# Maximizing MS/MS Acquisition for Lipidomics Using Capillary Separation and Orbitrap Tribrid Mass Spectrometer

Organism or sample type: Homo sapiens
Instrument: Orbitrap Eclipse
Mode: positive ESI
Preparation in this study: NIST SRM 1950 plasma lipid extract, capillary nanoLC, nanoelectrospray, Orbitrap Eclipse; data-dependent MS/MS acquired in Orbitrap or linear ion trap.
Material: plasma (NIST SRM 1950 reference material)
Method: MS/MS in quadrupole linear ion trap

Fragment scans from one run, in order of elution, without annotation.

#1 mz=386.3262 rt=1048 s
very strong: 225.0280,226.0231
strong: 90.9700,149.0380,221.0390,222.0011,239.0040,240.0370
medium: 130.0280,149.9901,166.9780,168.0870,296.1171,299.8330

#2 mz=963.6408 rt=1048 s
very strong: 341.3481
medium: 310.3701,421.2140,464.3410,482.3790,615.9860
weak: 104.1261,183.8680,464.7120,465.0530,465.3870,466.2190,619.1860,707.4890

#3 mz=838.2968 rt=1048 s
very strong: 184.0840,465.1471
strong: 356.8771
medium: 81.0650,356.3560,384.7430,398.7681,426.8530,466.3320,526.4060,578.1230,640.0300,802.5801,820.6990

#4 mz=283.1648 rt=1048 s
very strong: 142.0750
strong: 55.0261,56.9540,69.0510,83.0900,88.1040,97.1040,98.1350,111.1251,248.2540
medium: 71.0441,95.0780,121.1171,266.2930

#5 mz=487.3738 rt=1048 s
very strong: 346.3430
strong: 146.9610,341.3871
medium: 62.0530,81.0911,85.0610,131.0820,174.1140,315.3700,354.2720,427.3160,431.2121,443.2880,469.4640

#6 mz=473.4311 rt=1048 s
very strong: 88.0971,439.3550
strong: 95.1320,119.1570,215.1320,299.0050,299.3511
medium: 59.9891,89.0270,123.0740,195.2141,203.0110,418.1830,456.3430

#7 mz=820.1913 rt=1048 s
very strong: 196.1620,242.1861
strong: 140.1010,198.1691
medium: 95.0830,97.0830,98.1360,112.0900,154.0401,179.1361,184.0571,206.1450,224.2400,280.2661

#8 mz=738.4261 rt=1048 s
very strong: 102.1200
strong: 555.4291
medium: 184.0421,679.4880
weak: 85.0800,86.1060,667.5490

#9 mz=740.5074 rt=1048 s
very strong: 184.0921
medium: 102.1130,403.2640,459.2430,557.4120,706.5980
weak: 86.0680,347.1290,681.3810

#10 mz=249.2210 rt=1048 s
very strong: 57.0451,70.9770,81.1011,95.1151,193.1051
strong: 93.1240,105.0290,107.0061,118.1230,123.1120,133.1620,137.0930,161.0931,231.1310

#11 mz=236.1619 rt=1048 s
very strong: 218.9850,236.1650
strong: 56.9741,95.0311,140.9821
medium: 56.0500,57.8951,104.0720,105.0560,133.0560,179.1670,180.0441
weak: 123.1110,217.9870

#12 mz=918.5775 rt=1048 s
very strong: 637.3010
medium: 247.1531,282.2260,525.1381,581.2191,637.8571
weak: 149.0170,183.9850,265.1260,465.2521

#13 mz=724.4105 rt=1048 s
very strong: 88.0831
strong: 183.9861
medium: 341.2640,541.3600,665.3360
weak: 80.9320,144.9620,202.1261,243.0821,340.3330,422.2450,453.3270,635.4921,653.3500

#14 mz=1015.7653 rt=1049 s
very strong: 277.2030,295.2891,631.5071
strong: 351.3661,355.2210,649.5291
medium: 83.0841,95.0081,97.0670,333.1501,369.2151,613.4410,627.5031,645.5100

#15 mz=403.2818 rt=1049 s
very strong: 291.1681,347.1111,403.2870
strong: 225.9990
medium: 99.0431,99.9221,171.1250,221.0761,222.0670,225.0430,239.0700,240.0590,296.0630,300.0540

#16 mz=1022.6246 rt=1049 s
very strong: 659.3231
strong: 465.0530
medium: 97.0450,330.9090,469.9400,470.3350,518.4161,526.3850,610.3301,712.3930,723.9180,756.3250,801.6221,836.9690

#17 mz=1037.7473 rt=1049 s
very strong: 707.5411
strong: 721.4750
medium: 353.2270
weak: 465.2000,707.9660,708.2810,721.9810

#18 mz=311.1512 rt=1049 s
very strong: 221.1080,238.9220
strong: 225.0531
medium: 56.9991,69.0690,72.9910,91.0810,95.0530,185.0200,188.9820,199.0050,227.0870,255.0420,293.1620

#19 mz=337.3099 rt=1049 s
very strong: 56.9400,68.9901,81.0380,83.0741,95.0751,97.0280,123.1460,281.1430,319.2690
strong: 70.9900,85.0611,121.0590,148.9801,277.1260

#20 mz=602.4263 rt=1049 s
very strong: 102.0991,439.3590
strong: 343.1790,455.2180
medium: 141.0801,185.0810,198.9880,213.1070,304.2890,321.2050,405.1990,425.3400,427.2930,567.5820

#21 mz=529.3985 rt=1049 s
very strong: 184.0101
medium: 511.4531
weak: 258.1300,346.3581,473.3420

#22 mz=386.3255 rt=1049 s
very strong: 227.0331,327.2271
strong: 150.9520,166.9951,221.0790,223.0120,224.9120,225.2251,225.9680,239.1670,241.0710,301.0310,331.1460,369.1920

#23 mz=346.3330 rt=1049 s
very strong: 56.9480,67.0010,69.0510,81.1110,83.0301,97.0770,111.1100,121.1581,135.0921,199.1770
strong: 93.0871,96.0950,99.1030,107.0490

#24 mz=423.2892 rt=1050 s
very strong: 56.9711,142.0690,339.1610
strong: 88.0860,283.1830,367.2050
medium: 95.0960,97.1130,227.2050,267.1570,311.1761,363.4160,387.2400,405.2650

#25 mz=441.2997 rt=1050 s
very strong: 57.0210,99.0900,159.0260,339.2530,381.3480,385.2220
strong: 83.0780,95.0860,110.9810,127.1680,265.2820,341.2831,403.2600,423.2721

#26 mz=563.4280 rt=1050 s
very strong: 339.2581
strong: 282.2570
medium: 247.2390,265.2070,393.0960,545.3670
weak: 80.9640,83.1121,89.0331,97.0120,123.0890,133.0240,135.1281,197.1270

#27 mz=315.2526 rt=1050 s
very strong: 159.0981,173.0531
strong: 109.0780,133.1250,139.0681,185.0930,203.1100,253.1770,255.1451
medium: 57.0231,81.1000,91.0300,117.0300,149.0600

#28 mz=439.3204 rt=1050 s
very strong: 353.2881
strong: 56.9790,95.0201,379.2910,383.2870
medium: 81.0601,123.0750,125.0190,151.1080,195.1060,327.1830,421.3930
weak: 83.0550,326.2770

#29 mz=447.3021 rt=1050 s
very strong: 391.3000
strong: 335.1381
medium: 71.0480,99.0281,148.9270,321.1201,360.9880,429.2161
weak: 56.9940,73.0270,85.0670,133.1080,358.8400,363.2291

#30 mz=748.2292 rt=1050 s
very strong: 224.2590,238.1830,284.2031
strong: 184.1400,240.2260,248.2941,270.3370,565.4220
medium: 95.0780,109.1301,154.1531,168.0430,226.1720,266.1470

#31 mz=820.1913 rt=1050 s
very strong: 184.1240,280.3141,281.3010,307.3140
strong: 81.0211,82.0410,196.1461,197.1430,198.1330,255.0690,282.3250,298.2101,299.2841,308.2341

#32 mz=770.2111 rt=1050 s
very strong: 81.0270,95.0900,97.0540,184.0970
strong: 83.0170,108.9911,118.9010,123.0231,267.3350,310.3191,401.2681,489.6560,489.9810,714.4330

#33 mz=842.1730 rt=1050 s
very strong: 277.1151,278.3330,401.2110,727.4971
strong: 307.8530,459.2041,528.3671,599.8230,600.8981,669.4221,733.0660,769.3010,783.2200,797.0731

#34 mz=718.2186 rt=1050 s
very strong: 184.0291,240.1920
strong: 95.0651,109.0810,123.1590,222.1711
medium: 66.9770,81.0130,83.1100,140.0240,185.0960,196.2530,202.0580,428.8521

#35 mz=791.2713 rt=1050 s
very strong: 184.0840
medium: 83.0560,120.9991,185.0101,252.0880,270.9960,340.1950,344.1270,437.1960,441.2040,449.5450,465.2511,517.6990,773.8110

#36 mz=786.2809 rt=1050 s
very strong: 308.2690
strong: 95.0901,184.0361,290.3020
medium: 81.0390,83.0710,85.0740,123.1011,154.1120,182.1370,196.1370,208.2270,210.1010
weak: 97.0670

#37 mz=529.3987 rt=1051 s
very strong: 104.0701,184.0661
strong: 105.1251,185.0990,512.4200
medium: 86.0991
weak: 102.1150,347.3380,456.2170,471.3040,474.3420,487.3101

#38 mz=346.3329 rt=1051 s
very strong: 56.9591,67.0021,69.0290,81.0030,83.0641,95.1240,97.0390,120.9790,135.0700,327.1520
strong: 109.1401,123.1320,149.0900,289.0610

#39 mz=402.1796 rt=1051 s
very strong: 291.0861,347.1021
strong: 98.9781,225.1300,226.0500,240.0811,296.0591
medium: 100.0420,171.0820,221.0341,222.0621,239.1400,295.0481,300.0221

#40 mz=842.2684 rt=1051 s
very strong: 277.2870,599.9440,740.1680,754.2200,824.3150
strong: 263.1120,598.1010,600.3940,612.0251,614.0150,726.3170,782.1111,784.1891
medium: 654.0560

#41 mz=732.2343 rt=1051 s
very strong: 254.1900
strong: 95.1011
medium: 69.0671,81.0531,83.0551,97.0620,109.1401,111.1001,137.1151,193.1570,211.1720
weak: 67.0051,184.0591,236.2151

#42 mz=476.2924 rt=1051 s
very strong: 221.0780,224.9931,239.0450,295.1130,299.0291,369.1780,381.3310
strong: 149.1281,166.9991,313.1671,403.2710
medium: 117.0900,281.1040,459.3200

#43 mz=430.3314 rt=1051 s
very strong: 283.2101,339.2930
medium: 216.1001,430.3330
weak: 123.1300,359.9160

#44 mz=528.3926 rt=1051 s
very strong: 104.1371,184.1051
strong: 102.1421
medium: 186.1070,510.4440
weak: 85.0800,86.0490,89.0660,111.0300,133.0460,177.0820,185.0510,457.2631,475.4791

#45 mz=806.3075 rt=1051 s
very strong: 184.0340,788.3491
strong: 81.0831,292.2680,489.9710,534.0120,770.3680
medium: 83.0690,94.9390,97.0820,109.0750,123.0911,137.0891,310.2720

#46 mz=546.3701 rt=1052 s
very strong: 104.0841,487.3550
medium: 86.0510,146.9821,184.0851,341.3490
weak: 88.0910

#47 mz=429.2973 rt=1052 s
very strong: 203.0860,204.0641,358.9920
strong: 56.9641,71.0910,73.0540,91.0740,99.0560,139.0380,149.0101,166.9881,205.0240,317.0410,373.2040

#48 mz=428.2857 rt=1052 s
very strong: 203.1580,204.0560
strong: 71.0340,139.0081,185.1051
medium: 57.0140,97.1210,121.1350,122.0710,140.0461,186.1550
weak: 80.9660,157.0811,167.1361

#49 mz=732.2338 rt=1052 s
very strong: 254.2370,255.2290
strong: 95.1010,109.0950
medium: 81.1021,83.0530,96.1060,97.1101,110.0340,111.1010,123.1350,193.2150,194.1871,349.2440

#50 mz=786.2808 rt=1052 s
very strong: 308.2411,309.2570
strong: 184.0060,291.2280
medium: 71.0780,81.0400,95.0970,96.1110,99.0400,109.1130,110.1390,123.0850,267.1950,290.2531

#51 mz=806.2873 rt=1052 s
very strong: 788.2670
strong: 80.9760,83.0730,95.0500,97.0410,109.1240,184.0400,490.0131,534.0671,770.3730
medium: 123.1671,137.1640,266.2370,310.2350

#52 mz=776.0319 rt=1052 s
very strong: 426.6660,468.8170,510.9991,514.8760,543.0070,578.9600,605.9690,715.9841
strong: 183.9631,384.7630,426.9720,483.8841,564.7881,592.0021

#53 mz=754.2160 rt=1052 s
very strong: 184.0200,276.1600
medium: 86.0461,102.0070,120.9991,126.1330,200.0620,233.1060,393.1201,489.7100,569.5350,571.4100,571.8060,695.4280

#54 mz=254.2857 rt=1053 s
very strong: 81.0970,95.0990,121.1000,135.1310
strong: 57.0690,66.9651,79.0570,93.0460,107.0960,149.0470
medium: 54.9160,69.0570,109.0950,198.1640

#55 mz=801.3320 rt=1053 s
very strong: 267.2860,310.2981
medium: 71.0370,81.0540,95.0270,109.1320,184.1530,197.1070,201.0961,266.9601,278.2890,279.1511,323.2291,401.1710

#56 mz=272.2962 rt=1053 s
very strong: 95.0790,97.0731,111.1040,121.0520,135.0921,201.1911,203.1620,255.1871
strong: 81.0880,107.0981,123.1271,149.1210,163.0130,189.1940

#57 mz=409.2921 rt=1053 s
very strong: 353.2801
strong: 197.0941,253.2191
weak: 80.9820,179.0330,229.0120,251.1970,391.3221

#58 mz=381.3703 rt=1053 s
very strong: 69.0371,81.0321,83.0660,95.0841,109.1271,121.0841
strong: 54.9430,56.9351,67.0380,111.0370,135.0511,149.1040,265.2370,325.2170

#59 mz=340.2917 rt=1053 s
very strong: 284.1451
strong: 283.2100
medium: 56.9621
weak: 69.0270,83.0800,95.0620,97.0640,121.1251,122.1250,147.1560,148.1510,175.0280,176.1091

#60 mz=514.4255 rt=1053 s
very strong: 88.0601,102.1340
strong: 100.0360
medium: 68.9581,74.0081,85.0700,119.0750,123.0880,311.1530,356.7910,443.3540,458.3180,461.3320,496.4110
